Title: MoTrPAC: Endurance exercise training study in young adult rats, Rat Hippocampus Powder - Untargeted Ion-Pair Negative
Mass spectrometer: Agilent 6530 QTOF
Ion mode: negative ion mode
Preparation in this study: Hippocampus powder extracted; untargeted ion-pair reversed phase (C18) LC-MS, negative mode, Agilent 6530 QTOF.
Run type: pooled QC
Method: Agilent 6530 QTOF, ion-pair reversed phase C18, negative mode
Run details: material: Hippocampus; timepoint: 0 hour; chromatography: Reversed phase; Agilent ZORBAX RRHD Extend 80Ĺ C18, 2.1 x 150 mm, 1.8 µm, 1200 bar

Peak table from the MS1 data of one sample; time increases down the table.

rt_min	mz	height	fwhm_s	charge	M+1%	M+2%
14.82	492.325	8.4e2	7	-	-	-
14.84	673.357	3.5e3	10	1	53	-
14.84	494.299	3.2e3	144	-	-	-
14.84	843.313	3.1e3	9	1	37	-
14.84	1005.005	3.0e3	13	-	-	-
14.84	386.238	2.9e3	4	-	-	-
14.84	520.269	2.7e3	7	-	-	-
14.84	758.336	2.6e3	10	1	59	40
14.84	489.190	2.4e3	11	-	-	-
14.84	928.289	2.3e3	11	1	69	-
14.84	609.256	2.2e3	5	-	-	-
14.84	1174.971	2.0e3	6	-	-	-
14.84	570.331	2.0e3	20	-	-	-
14.84	1013.269	1.8e3	10	-	-	-
14.84	574.168	1.6e3	6	-	-	-
14.84	1183.222	1.4e3	8	1	36	-
14.84	388.179	9.9e2	6	-	-	-
14.85	557.384	3.4e3	5	-	-	-
14.85	450.264	1.7e3	4	-	-	-
14.85	664.284	1.5e3	6	-	-	-
14.85	378.156	1.4e3	5	-	-	-
14.85	307.192	1.2e3	8	-	-	-
14.85	571.195	1.2e3	10	-	-	-
14.85	1007.014	9.2e2	10	-	-	-
14.87	507.274	2.9e3	5	1	37	-
14.87	848.452	2.5e3	5	1	50	-
14.87	755.212	2.4e3	5	1	44	-
14.87	840.188	2.0e3	6	-	-	-
14.87	925.168	1.9e3	9	-	-	-
14.87	818.499	1.9e3	6	1	63	-
14.87	667.258	1.9e3	5	-	-	-
14.87	640.283	1.6e3	7	-	-	-
14.87	933.426	1.5e3	7	1	72	-
14.87	751.075	1.5e3	11	1	51	-
14.87	225.187	1.3e3	6	-	-	-
14.87	1010.141	1.3e3	6	-	-	-
14.87	659.342	1.2e3	11	-	-	-
14.87	1095.119	1.2e3	7	-	-	-
14.87	389.192	1.2e3	6	-	-	-
14.87	1018.407	1.2e3	8	1	83	-
14.87	903.478	1.0e3	7	-	-	-
14.87	493.167	9.5e2	6	-	-	-
14.87	695.310	9.3e2	8	-	-	-
14.87	377.190	9.3e2	11	-	-	-
14.89	660.348	3.3e3	6	-	-	-
14.89	929.494	2.7e3	6	-	-	-
14.89	1099.452	1.3e3	6	-	-	-
14.89	656.172	1.1e3	8	-	-	-
14.89	542.300	1.1e3	13	-	-	-
14.89	1103.383	9.9e2	6	-	-	-
14.89	732.620	9.5e2	47	-	-	-
14.89	810.239	8.4e2	6	-	-	-
14.89	582.118	8.3e2	10	-	-	-
14.90	751.275	3.3e3	6	-	-	-
14.90	836.252	3.2e3	6	-	-	-
14.90	921.230	2.4e3	6	-	-	-
14.90	1006.208	1.7e3	4	-	-	-
14.90	1014.470	1.6e3	5	-	-	-
14.90	592.394	1.3e3	10	-	-	-
14.90	644.340	9.2e2	19	-	-	-
14.92	836.051	1.4e3	12	-	-	-
14.92	415.353	9.1e2	7	-	-	-
14.92	1091.993	8.5e2	13	-	-	-
14.94	892.516	2.6e3	6	-	-	-
14.94	552.274	2.3e3	5	-	-	-
14.94	694.234	8.9e2	5	-	-	-
14.95	714.297	3.2e3	5	-	-	-
14.95	708.351	1.7e3	5	-	-	-
14.95	884.250	1.6e3	5	-	-	-
14.95	711.327	1.5e3	6	-	-	-
14.95	799.274	1.4e3	6	-	-	-
14.95	1123.448	1.1e3	5	-	-	-
14.95	969.230	1.1e3	5	-	-	-
14.95	568.348	8.7e2	12	-	-	-
14.97	548.319	2.8e3	7	-	-	-
14.97	953.493	2.7e3	6	1	53	-
14.97	613.251	1.7e3	6	-	-	-
14.97	1038.472	1.5e3	5	-	-	-
14.97	1172.650	1.0e3	4	-	-	-
14.99	1043.611	2.9e3	4	1	52	32
14.99	1145.678	2.4e3	4	1	47	-
14.99	360.180	2.3e3	5	-	-	-
14.99	279.233	2.1e3	6	-	-	-
14.99	1128.588	2.1e3	4	-	-	-
14.99	818.534	2.1e3	4	-	-	-
14.99	766.355	2.0e3	9	1	40	-
14.99	417.244	1.5e3	5	-	-	-
14.99	854.500	1.4e3	8	-	-	-
14.99	857.281	1.3e3	5	-	-	-
14.99	611.273	1.0e3	15	-	-	-
14.99	854.305	9.5e2	7	-	-	-
14.99	492.323	9.3e2	9	-	-	-
14.99	1071.609	9.1e2	4	-	-	-
14.99	1155.998	8.7e2	7	-	-	-
15.00	769.327	2.7e3	6	1	43	-
15.00	772.304	2.2e3	7	-	-	-
15.00	275.202	2.1e3	7	-	-	-
15.00	357.205	1.6e3	6	-	-	-
15.00	588.329	1.5e3	8	-	-	-
15.00	442.184	1.4e3	5	-	-	-
15.00	610.275	1.3e3	5	-	-	-
15.00	1104.587	1.2e3	7	-	-	-
15.00	573.307	9.3e2	15	-	-	-
15.00	1086.636	8.5e2	5	-	-	-
15.00	740.257	8.3e2	5	-	-	-
15.00	851.328	8.3e2	6	-	-	-
15.02	794.534	2.1e3	4	1	39	-
15.02	1019.610	1.9e3	6	1	73	-
15.02	561.256	1.4e3	11	-	-	-
15.02	727.643	1.3e3	52	-	-	-
15.02	727.372	1.1e3	8	-	-	-
15.04	742.353	3.3e3	7	1	43	-
15.04	421.204	3.3e3	8	-	-	-
15.04	748.302	3.2e3	5	1	52	-
15.04	1121.678	2.6e3	5	1	59	-
15.04	844.517	2.5e3	7	-	-	-
15.04	504.310	2.5e3	5	-	-	-
15.04	995.611	2.1e3	6	-	-	-
15.04	564.336	2.0e3	8	1	49	-
15.04	830.304	1.9e3	9	1	49	-
15.04	882.536	1.9e3	8	1	63	-
15.04	558.290	1.4e3	14	-	-	-
15.04	1062.636	1.3e3	4	-	-	-
15.04	349.205	1.2e3	5	-	-	-
15.04	585.458	1.1e3	10	-	-	-
15.04	551.327	1.0e3	17	-	-	-
15.04	816.483	8.7e2	10	-	-	-
15.05	1176.164	3.3e3	7	1	30	-
15.05	943.510	2.9e3	6	1	54	-
15.05	594.133	2.5e3	12	-	-	-
15.05	493.338	2.0e3	46	-	-	-
15.05	833.279	1.9e3	7	1	41	-
15.05	401.338	1.9e3	7	-	-	-
15.05	519.365	1.8e3	4	-	-	-
15.05	1182.657	1.6e3	4	1	73	-
15.05	447.214	1.4e3	4	-	-	-
15.05	918.257	1.2e3	6	-	-	-
15.05	503.206	1.1e3	9	-	-	-
15.05	915.281	1.0e3	7	-	-	-
15.05	506.185	1.0e3	10	-	-	-
15.05	646.233	8.6e2	6	-	-	-
15.07	337.205	3.2e3	6	-	-	-
15.07	770.533	3.0e3	4	-	-	-
15.07	827.330	1.8e3	7	1	45	-
15.07	830.501	1.7e3	8	1	54	-
15.07	141.017	1.4e3	37	-	-	-
15.07	1113.467	1.2e3	7	1	59	-
15.07	1028.487	1.2e3	6	1	91	-
15.07	1198.442	1.2e3	4	-	-	-
15.07	1047.485	1.2e3	8	-	-	-
15.07	644.351	1.2e3	9	-	-	-
15.07	868.563	9.6e2	12	1	87	-
15.07	824.354	8.8e2	6	-	-	-
15.09	554.301	2.6e3	21	-	-	-
15.09	887.500	2.5e3	4	1	55	-
15.09	679.110	2.3e3	13	1	23	-
15.09	333.206	2.2e3	4	-	-	-
15.09	769.376	2.0e3	5	-	-	-
15.09	764.088	1.6e3	11	1	44	-
15.09	975.497	1.6e3	5	1	88	-
15.09	251.201	1.2e3	7	-	-	-
15.09	1019.018	1.2e3	10	-	-	-
15.09	415.209	1.2e3	5	-	-	-
15.09	418.183	1.1e3	5	-	-	-
15.09	671.351	1.0e3	4	-	-	-
15.09	1188.983	9.7e2	9	-	-	-
15.09	646.329	9.1e2	13	-	-	-
15.10	307.194	2.1e3	4	-	-	-
15.10	849.065	1.7e3	12	-	-	-
15.10	336.179	1.7e3	7	-	-	-
15.10	567.289	1.5e3	6	-	-	-
15.10	934.044	1.3e3	11	-	-	-
15.10	711.385	1.2e3	5	-	-	-
15.10	679.308	9.8e2	4	-	-	-
15.10	542.308	9.6e2	4	-	-	-
15.10	681.298	9.4e2	4	-	-	-
15.10	433.239	8.7e2	7	-	-	-
15.10	797.421	8.6e2	13	-	-	-
15.12	628.362	3.4e3	8	1	39	-
15.12	1076.655	2.2e3	5	1	51	-
15.12	1161.630	1.5e3	6	1	53	-
15.12	328.199	1.0e3	5	-	-	-
15.12	677.998	9.9e2	13	-	-	-
15.12	638.985	9.9e2	9	-	-	-
15.14	1052.653	2.8e3	5	-	-	-
15.14	472.003	1.8e3	42	-	-	-
15.14	595.384	1.8e3	5	-	-	-
15.14	474.978	1.4e3	17	-	-	-
15.14	367.232	9.2e2	13	-	-	-
15.15	1067.186	2.7e3	7	-	-	-
15.15	834.532	2.4e3	6	1	55	-
15.15	573.423	2.3e3	7	1	55	-
15.15	1137.628	2.1e3	4	1	68	-
15.15	469.029	2.1e3	16	-	-	-
15.15	721.329	1.9e3	5	1	36	-
15.15	523.281	1.8e3	5	-	-	-
15.15	607.262	1.5e3	6	-	-	-
15.15	473.230	1.4e3	4	-	-	-
15.15	919.508	1.2e3	5	-	-	-
15.15	508.222	1.2e3	8	-	-	-
15.15	806.500	1.1e3	5	-	-	-
15.15	556.981	1.0e3	25	-	-	-
15.15	566.341	1.0e3	13	-	-	-
15.15	480.307	1.0e3	4	-	-	-
15.15	956.120	9.5e2	4	-	-	-
15.17	381.232	2.7e3	6	-	-	-
15.17	1081.718	2.6e3	11	-	-	-
15.17	743.407	1.8e3	6	1	68	-
15.17	741.396	1.6e3	6	-	-	-
15.17	457.400	1.5e3	4	-	-	-
15.17	1103.994	1.2e3	9	-	-	-
15.17	513.990	1.2e3	18	-	-	-
15.17	868.062	1.0e3	13	-	-	-
15.19	826.787	3.0e3	13	-	-	-
15.19	571.854	2.5e3	12	-	-	-
15.19	554.006	1.6e3	17	-	-	-
15.19	841.433	1.3e3	13	-	-	-
15.19	646.366	1.2e3	8	-	-	-
15.19	511.017	1.0e3	22	-	-	-
15.20	996.742	3.2e3	13	-	-	-
15.20	741.809	3.2e3	13	-	-	-
15.20	568.318	1.6e3	24	-	-	-
15.20	595.995	1.4e3	45	-	-	-
15.20	678.279	1.2e3	8	-	-	-
15.20	598.969	9.7e2	25	-	-	-
15.20	740.434	9.6e2	6	-	-	-
15.20	636.009	9.3e2	15	-	-	-
15.20	953.040	9.2e2	15	-	-	-
15.20	1038.017	8.3e2	11	-	-	-
15.22	911.764	3.1e3	11	-	-	-
15.22	425.259	2.4e3	5	-	-	-
15.22	713.352	2.1e3	5	1	51	-
15.22	1122.996	1.3e3	9	-	-	-
15.22	377.191	1.1e3	31	-	-	-
15.22	675.022	8.7e2	19	-	-	-
15.22	593.022	8.7e2	12	-	-	-
15.24	471.173	2.9e3	4	-	-	-
15.24	549.320	2.8e3	6	1	57	-
15.24	716.257	2.5e3	4	-	-	-
15.24	1166.695	2.1e3	11	-	-	-
15.24	719.277	2.0e3	4	-	-	-
15.24	469.283	2.0e3	6	-	-	-
15.24	543.324	1.9e3	4	-	-	-
15.24	550.201	1.9e3	5	-	-	-
15.24	547.227	1.7e3	6	-	-	-
15.24	673.369	1.7e3	4	-	-	-
15.24	563.271	1.6e3	5	-	-	-
15.24	458.349	1.6e3	5	-	-	-
15.24	692.316	1.6e3	7	-	-	-
15.24	924.372	1.4e3	5	-	-	-
15.24	543.368	1.4e3	4	-	-	-
15.24	461.367	1.3e3	5	-	-	-
15.24	862.268	1.2e3	5	-	-	-
15.24	889.231	1.2e3	4	-	-	-
15.24	644.350	1.2e3	8	-	-	-
15.24	590.344	1.1e3	6	-	-	-
15.24	804.252	1.1e3	4	-	-	-
15.24	680.972	9.3e2	21	-	-	-
15.24	516.966	8.8e2	12	-	-	-
15.25	668.315	2.4e3	4	-	-	-
15.25	838.268	2.2e3	5	-	-	-
15.25	753.291	2.1e3	5	-	-	-
15.25	839.421	2.0e3	10	-	-	-
15.25	923.246	1.8e3	4	-	-	-
15.25	585.303	1.7e3	5	-	-	-
15.25	1008.224	1.7e3	4	-	-	-
15.25	760.428	1.2e3	4	1	58	-
15.25	971.190	1.1e3	4	-	-	-
15.25	132.924	1.1e3	38	-	-	-
15.25	820.539	9.7e2	10	1	75	-
15.27	684.411	3.3e3	6	1	24	-
15.27	660.430	2.4e3	4	-	-	-
15.27	652.383	2.0e3	6	-	-	-
15.27	611.179	1.5e3	4	-	-	-
15.27	881.532	1.2e3	4	-	-	-
15.27	605.229	1.1e3	7	-	-	-
15.27	707.210	1.1e3	4	-	-	-
15.27	566.502	1.1e3	6	-	-	-
15.27	741.429	1.0e3	10	-	-	-
15.29	523.227	3.4e3	7	-	-	-
15.29	526.200	3.4e3	6	-	-	-
15.29	447.173	3.4e3	4	-	-	-
15.29	537.256	3.3e3	6	-	-	-
15.29	659.428	3.2e3	5	-	-	-
15.29	529.175	2.5e3	4	-	-	-
15.29	942.505	1.9e3	5	1	71	-
15.29	459.127	1.7e3	4	-	-	-
15.29	663.402	1.6e3	6	-	-	-
15.29	622.236	1.5e3	7	-	-	-
15.29	381.247	1.4e3	13	-	-	-
15.29	608.202	1.4e3	7	-	-	-
15.29	878.552	1.3e3	4	-	-	-
15.29	607.510	1.2e3	6	-	-	-
15.29	614.152	1.1e3	4	-	-	-
15.29	551.408	1.1e3	6	-	-	-
15.29	1022.671	9.8e2	7	-	-	-
15.29	353.216	9.5e2	6	-	-	-
15.29	460.284	8.6e2	8	-	-	-
15.30	939.529	3.5e3	5	1	52	-
15.30	534.282	3.1e3	5	-	-	-
15.30	505.425	2.6e3	4	1	50	-
15.30	1032.589	2.1e3	5	-	-	-
15.30	612.384	2.1e3	5	-	-	-
15.30	753.385	1.9e3	7	-	-	-
15.30	725.304	1.4e3	11	-	-	-
15.30	936.554	1.3e3	5	-	-	-
15.30	532.301	1.2e3	7	-	-	-
15.30	979.234	1.1e3	7	-	-	-
15.30	777.596	1.1e3	4	1	79	-
15.30	561.354	9.7e2	26	-	-	-
15.30	694.392	9.5e2	4	-	-	-
15.30	655.494	9.3e2	4	-	-	-
15.30	696.661	8.7e2	6	-	-	-
15.32	809.279	3.5e3	10	-	-	-
15.32	562.367	1.9e3	4	-	-	-
15.32	806.503	1.9e3	11	-	-	-
15.32	1022.740	1.8e3	4	-	-	-
15.32	558.189	1.5e3	9	-	-	-
15.32	555.214	1.4e3	7	-	-	-
15.32	899.236	1.1e3	15	-	-	-
15.32	728.594	1.1e3	52	-	-	-
15.34	1131.679	3.5e3	6	1	52	28
15.34	473.212	3.1e3	6	-	-	-
15.34	528.474	2.7e3	10	1	33	-
15.34	783.395	2.3e3	7	1	34	-
15.34	886.541	1.7e3	5	-	-	-
15.34	605.478	1.4e3	5	-	-	-
15.34	891.281	1.4e3	7	1	38	-
15.34	567.509	1.1e3	8	-	-	-
15.34	893.491	1.1e3	5	-	-	-
15.35	476.186	2.5e3	7	-	-	-
15.35	265.217	2.2e3	9	-	-	-
15.35	889.515	2.1e3	7	1	32	-
15.35	803.330	2.1e3	10	1	57	-
15.35	397.157	1.4e3	7	-	-	-
15.35	678.398	1.2e3	10	-	-	-
15.35	892.494	1.2e3	6	-	-	-
15.35	479.160	1.2e3	6	-	-	-
15.35	888.308	1.1e3	9	-	-	-
15.35	885.334	1.1e3	8	-	-	-
15.35	487.339	1.1e3	6	-	-	-
15.35	461.288	1.0e3	9	-	-	-
15.35	974.493	1.0e3	5	-	-	-
15.35	351.221	9.7e2	4	-	-	-
15.37	898.233	3.0e3	11	-	-	-
15.37	484.366	2.7e3	5	1	38	-
15.37	806.305	2.5e3	9	1	46	-
15.37	785.410	2.4e3	6	1	50	-
15.37	321.210	1.8e3	6	-	-	-
15.37	800.356	1.8e3	9	-	-	-
15.37	1067.653	1.5e3	4	1	40	-
15.37	570.338	1.3e3	11	-	-	-
15.37	1152.627	1.3e3	5	-	-	-
15.37	810.282	1.2e3	13	-	-	-
15.37	328.198	9.7e2	13	-	-	-
15.39	572.320	2.8e3	8	-	-	-
15.39	973.625	2.6e3	5	1	76	-
15.39	894.257	1.9e3	9	-	-	-
15.39	1045.667	1.5e3	6	-	-	-
15.39	598.367	1.5e3	11	-	-	-
15.39	552.329	1.4e3	13	-	-	-
15.39	551.032	1.2e3	66	-	-	-
15.39	787.612	1.2e3	61	1	63	-
15.39	468.286	1.0e3	5	-	-	-
15.39	352.244	9.8e2	10	-	-	-
15.39	827.248	8.8e2	6	-	-	-
15.40	563.272	3.6e3	5	1	24	-
15.40	1163.647	3.1e3	6	1	74	-
15.40	1075.693	2.2e3	4	1	52	-
15.40	569.344	1.6e3	9	-	-	-
15.40	598.372	1.3e3	10	-	-	-
15.40	733.226	1.1e3	8	-	-	-
15.40	821.411	1.1e3	5	1	69	-
15.40	609.355	1.1e3	7	-	-	-
15.40	1030.355	8.7e2	12	-	-	-
15.42	715.367	2.5e3	6	-	-	-
15.42	506.324	2.3e3	4	-	-	-
15.42	648.249	1.7e3	5	-	-	-
15.42	999.643	1.5e3	4	-	-	-
15.42	835.295	1.1e3	5	-	-	-
15.42	744.370	9.0e2	10	-	-	-
15.44	1093.201	3.2e3	8	1	34	-
15.44	1104.683	2.9e3	5	1	57	-
15.44	631.491	2.8e3	7	-	-	-
15.44	941.546	2.4e3	6	1	41	-
15.44	1178.180	2.3e3	8	1	35	-
15.44	747.344	1.8e3	9	-	-	-
15.44	508.151	1.7e3	7	-	-	-
15.44	750.316	1.7e3	6	-	-	-
15.44	1189.663	1.7e3	5	-	-	-
15.44	944.520	1.7e3	3	-	-	-
15.44	915.530	1.5e3	6	-	-	-
15.44	832.318	1.5e3	4	-	-	-
15.44	1024.756	1.4e3	4	-	-	-
15.44	630.376	9.9e2	18	-	-	-
15.44	1000.510	9.1e2	4	-	-	-
15.44	1004.335	9.1e2	7	-	-	-
15.45	696.405	3.4e3	7	-	-	-
15.45	693.429	3.4e3	7	1	42	-
15.45	566.347	3.3e3	5	1	42	-
